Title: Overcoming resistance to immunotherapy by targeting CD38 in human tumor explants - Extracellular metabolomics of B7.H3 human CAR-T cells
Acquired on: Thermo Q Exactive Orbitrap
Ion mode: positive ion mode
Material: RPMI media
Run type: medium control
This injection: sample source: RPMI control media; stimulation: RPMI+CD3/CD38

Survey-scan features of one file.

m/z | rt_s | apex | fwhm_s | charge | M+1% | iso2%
197.104 | 577 | 4.1e5 | 15 | - | - | -
289.079 | 577 | 3.9e5 | 13 | - | - | -
209.104 | 577 | 3.7e5 | 10 | - | - | -
206.114 | 577 | 3.6e5 | 17 | - | - | -
267.098 | 578 | 3.1e6 | 10 | - | - | -
120.045 | 578 | 1.7e6 | 10 | - | - | -
148.097 | 578 | 8.5e5 | 14 | - | - | -
118.065 | 578 | 6.6e5 | 14 | - | - | -
245.077 | 578 | 4.9e5 | 14 | - | - | -
204.111 | 578 | 4.7e5 | 9 | - | - | -
156.083 | 578 | 4.3e5 | 13 | - | - | -
150.058 | 578 | 4.2e5 | 32 | - | - | -
326.108 | 578 | 4.2e5 | 10 | - | - | -
173.092 | 579 | 1.5e6 | 5 | - | - | -
219.098 | 579 | 7.2e5 | 16 | - | - | -
274.103 | 579 | 6.3e5 | 22 | - | - | -
203.104 | 579 | 5.8e5 | 14 | - | - | -
145.050 | 579 | 5.0e5 | 26 | - | - | -
227.104 | 579 | 3.8e5 | 12 | - | - | -
324.068 | 580 | 8.8e5 | 14 | - | - | -
197.092 | 580 | 4.7e5 | 37 | - | - | -
213.048 | 580 | 3.9e5 | 15 | - | - | -
175.119 | 582 | 2.0e6 | 16 | - | - | -
170.093 | 582 | 1.4e6 | 56 | - | - | -
302.098 | 582 | 1.2e6 | 16 | - | - | -
157.074 | 582 | 9.5e5 | 16 | - | - | -
228.196 | 582 | 9.0e5 | 148 | - | - | -
178.071 | 582 | 8.7e5 | 23 | - | - | -
247.165 | 582 | 6.7e5 | 10 | - | - | -
391.174 | 582 | 5.0e5 | 10 | - | - | -
855.625 | 582 | 4.1e5 | 13 | - | - | -
912.732 | 582 | 4.0e5 | 7 | - | - | -
115.075 | 582 | 3.9e5 | 50 | - | - | -
188.056 | 582 | 3.7e5 | 14 | - | - | -
266.123 | 583 | 2.3e6 | 13 | 1 | 13 | -
154.098 | 583 | 1.1e6 | 25 | - | - | -
268.093 | 583 | 9.1e5 | 10 | - | - | -
115.095 | 583 | 4.2e5 | 69 | - | - | -
139.050 | 583 | 3.7e5 | 10 | - | - | -
241.155 | 583 | 3.6e5 | 24 | - | - | -
150.014 | 584 | 6.7e5 | 9 | - | - | -
248.113 | 584 | 5.9e5 | 10 | - | - | -
855.938 | 584 | 5.1e5 | 17 | - | - | -
172.116 | 584 | 4.5e5 | 75 | - | - | -
445.193 | 584 | 3.6e5 | 13 | - | - | -
150.076 | 585 | 1.5e6 | 9 | - | - | -
384.115 | 585 | 1.2e6 | 10 | - | - | -
175.108 | 585 | 1.1e6 | 9 | - | - | -
315.154 | 585 | 1.1e6 | 12 | - | - | -
311.095 | 585 | 7.7e5 | 16 | - | - | -
184.027 | 585 | 6.0e5 | 9 | - | - | -
912.933 | 585 | 5.9e5 | 17 | - | - | -
205.118 | 585 | 5.4e5 | 29 | - | - | -
164.085 | 585 | 4.4e5 | 12 | - | - | -
79.043 | 585 | 4.4e5 | 9 | - | - | -
855.749 | 585 | 3.7e5 | 18 | - | - | -
343.190 | 585 | 3.7e5 | 33 | - | - | -
273.065 | 585 | 3.5e5 | 10 | - | - | -
110.057 | 586 | 3.1e6 | 10 | - | - | -
194.085 | 586 | 1.1e6 | 41 | - | - | -
106.053 | 586 | 6.2e5 | 8 | - | - | -
188.092 | 586 | 5.6e5 | 15 | - | - | -
186.088 | 586 | 5.0e5 | 44 | - | - | -
180.062 | 586 | 4.8e5 | 10 | - | - | -
257.077 | 586 | 3.6e5 | 24 | - | - | -
235.129 | 587 | 2.9e6 | 12 | 1 | 12 | -
136.064 | 587 | 1.4e6 | 5 | - | - | -
81.045 | 587 | 7.9e5 | 58 | - | - | -
107.047 | 587 | 3.5e5 | 12 | - | - | -
224.067 | 589 | 1.0e6 | 10 | - | - | -
216.063 | 589 | 9.7e5 | 9 | - | - | -
243.074 | 589 | 7.9e5 | 10 | - | - | -
252.108 | 589 | 5.2e5 | 12 | - | - | -
275.072 | 589 | 4.4e5 | 6 | - | - | -
250.051 | 589 | 4.0e5 | 46 | - | - | -
152.082 | 589 | 4.0e5 | 12 | - | - | -
292.643 | 589 | 3.6e5 | 31 | - | - | -
364.122 | 590 | 3.2e6 | 6 | - | - | -
125.071 | 590 | 2.6e6 | 32 | - | - | -
148.053 | 590 | 1.3e6 | 9 | - | - | -
273.108 | 590 | 1.0e6 | 6 | - | - | -
295.114 | 590 | 7.3e5 | 6 | - | - | -
300.130 | 590 | 6.9e5 | 13 | - | - | -
323.145 | 590 | 5.0e5 | 14 | - | - | -
912.667 | 590 | 4.9e5 | 13 | - | - | -
353.119 | 590 | 4.7e5 | 16 | - | - | -
142.123 | 590 | 3.7e5 | 84 | - | - | -
164.092 | 591 | 1.9e6 | 14 | - | - | -
148.012 | 591 | 8.0e5 | 12 | - | - | -
160.108 | 591 | 7.3e5 | 47 | - | - | -
317.083 | 592 | 1.2e6 | 9 | - | - | -
153.071 | 592 | 7.1e5 | 12 | - | - | -
226.038 | 592 | 4.4e5 | 13 | - | - | -
211.057 | 592 | 3.9e5 | 12 | - | - | -
170.043 | 592 | 3.8e5 | 10 | - | - | -
361.059 | 592 | 3.7e5 | 9 | - | - | -
351.213 | 592 | 3.6e5 | 14 | - | - | -
115.087 | 593 | 2.0e6 | 14 | - | - | -
149.058 | 593 | 1.6e6 | 12 | - | - | -
192.025 | 593 | 1.6e6 | 10 | - | - | -
131.034 | 593 | 1.0e6 | 10 | - | - | -
339.065 | 593 | 6.8e5 | 8 | - | - | -
107.065 | 593 | 6.6e5 | 12 | - | - | -
299.037 | 593 | 6.6e5 | 13 | - | - | -
215.114 | 593 | 6.2e5 | 13 | - | - | -
262.051 | 593 | 4.9e5 | 13 | - | - | -
170.118 | 593 | 3.7e5 | 74 | - | - | -
214.059 | 594 | 1.6e6 | 12 | - | - | -
177.101 | 594 | 1.2e6 | 12 | - | - | -
130.098 | 594 | 8.5e5 | 28 | - | - | -
212.005 | 594 | 7.8e5 | 14 | - | - | -
269.026 | 594 | 7.3e5 | 12 | - | - | -
160.074 | 594 | 6.4e5 | 13 | - | - | -
158.093 | 594 | 5.2e5 | 14 | - | - | -
173.137 | 594 | 3.6e5 | 43 | - | - | -
70.065 | 595 | 1.0e6 | 14 | - | - | -
148.069 | 595 | 8.8e5 | 13 | - | - | -
141.066 | 595 | 7.2e5 | 15 | - | - | -
133.097 | 595 | 5.3e5 | 12 | - | - | -
89.055 | 595 | 5.2e5 | 14 | - | - | -
263.124 | 595 | 4.7e5 | 20 | - | - | -
302.135 | 595 | 3.8e5 | 17 | - | - | -
252.083 | 595 | 3.7e5 | 7 | - | - | -
200.056 | 595 | 3.6e5 | 20 | - | - | -
249.145 | 597 | 2.8e6 | 14 | 1 | 13 | -
148.065 | 597 | 1.1e6 | 17 | - | - | -
159.082 | 597 | 3.8e5 | 12 | - | - | -
319.161 | 598 | 2.3e6 | 15 | 1 | 15 | -
200.103 | 598 | 1.0e6 | 14 | - | - | -
158.154 | 598 | 7.0e5 | 137 | - | - | -
321.140 | 598 | 5.7e5 | 21 | - | - | -
332.193 | 599 | 1.1e6 | 10 | - | - | -
256.093 | 599 | 7.6e5 | 18 | - | - | -
176.111 | 599 | 5.4e5 | 13 | - | - | -
155.107 | 599 | 4.0e5 | 129 | - | - | -
219.134 | 599 | 3.7e5 | 13 | - | - | -
241.130 | 600 | 2.2e6 | 15 | 1 | 12 | -
259.140 | 600 | 1.9e6 | 21 | - | - | -
271.140 | 600 | 1.4e6 | 14 | - | - | -
185.104 | 600 | 9.9e5 | 12 | - | - | -
168.138 | 600 | 5.4e5 | 134 | - | - | -
197.041 | 600 | 4.5e5 | 12 | - | - | -
303.067 | 600 | 3.6e5 | 5 | - | - | -
285.119 | 601 | 1.4e6 | 13 | - | - | -
164.056 | 601 | 5.1e5 | 31 | - | - | -
309.129 | 602 | 2.0e6 | 6 | - | - | -
273.003 | 602 | 1.8e6 | 13 | - | - | -
356.155 | 602 | 9.6e5 | 38 | - | - | -
218.114 | 602 | 7.6e5 | 12 | - | - | -
279.119 | 602 | 4.7e5 | 14 | - | - | -
311.034 | 602 | 4.3e5 | 9 | - | - | -
92.047 | 602 | 4.3e5 | 7 | - | - | -
139.055 | 603 | 3.2e6 | 9 | - | - | -
74.024 | 603 | 2.3e6 | 9 | - | - | -
177.062 | 603 | 1.9e6 | 10 | - | - | -
202.071 | 603 | 1.2e6 | 14 | - | - | -
178.009 | 603 | 1.2e6 | 13 | - | - | -
157.061 | 603 | 8.3e5 | 8 | - | - | -
289.052 | 603 | 7.4e5 | 8 | - | - | -
275.087 | 603 | 7.3e5 | 13 | - | - | -
218.102 | 603 | 4.4e5 | 21 | - | - | -
171.149 | 603 | 3.6e5 | 143 | - | - | -
238.092 | 605 | 2.3e6 | 14 | 1 | 8 | -
215.018 | 605 | 1.1e6 | 10 | - | - | -
260.074 | 605 | 7.4e5 | 15 | - | - | -
366.109 | 605 | 6.0e5 | 22 | - | - | -
329.062 | 605 | 5.4e5 | 13 | - | - | -
252.134 | 605 | 4.3e5 | 16 | - | - | -
212.064 | 605 | 3.8e5 | 13 | - | - | -
280.102 | 605 | 3.5e5 | 97 | - | - | -
230.114 | 606 | 1.2e6 | 20 | - | - | -
321.093 | 607 | 1.3e6 | 13 | - | - | -
128.107 | 607 | 4.6e5 | 133 | - | - | -
273.119 | 608 | 1.4e6 | 20 | - | - | -
360.150 | 609 | 1.7e6 | 51 | 1 | 14 | -
335.156 | 609 | 1.1e6 | 17 | - | - | -
381.080 | 609 | 9.3e5 | 18 | - | - | -
263.146 | 609 | 8.5e5 | 68 | - | - | -
299.135 | 610 | 3.6e5 | 15 | - | - | -
287.110 | 612 | 7.2e5 | 14 | - | - | -
166.087 | 612 | 4.1e5 | 8 | - | - | -
210.035 | 613 | 9.7e5 | 16 | - | - | -
273.130 | 613 | 6.4e5 | 13 | - | - | -
292.103 | 614 | 2.1e6 | 16 | - | - | -
172.072 | 614 | 1.0e6 | 12 | - | - | -
148.072 | 614 | 8.0e5 | 10 | - | - | -
232.129 | 614 | 4.5e5 | 9 | - | - | -
74.097 | 615 | 8.8e5 | 123 | - | - | -
383.085 | 615 | 6.4e5 | 10 | - | - | -
275.135 | 616 | 1.8e6 | 12 | 1 | 15 | -
314.075 | 616 | 7.3e5 | 9 | - | - | -
361.102 | 616 | 6.7e5 | 13 | - | - | -
190.082 | 616 | 6.6e5 | 12 | - | - | -
279.155 | 616 | 5.1e5 | 21 | - | - | -
375.086 | 616 | 4.4e5 | 13 | - | - | -
124.041 | 616 | 3.5e5 | 66 | - | - | -
270.045 | 617 | 3.2e6 | 17 | - | - | -
263.135 | 617 | 2.4e6 | 12 | 1 | 11 | -
188.053 | 617 | 1.9e6 | 15 | 1 | 8 | -
298.101 | 617 | 1.8e6 | 9 | 1 | 12 | -
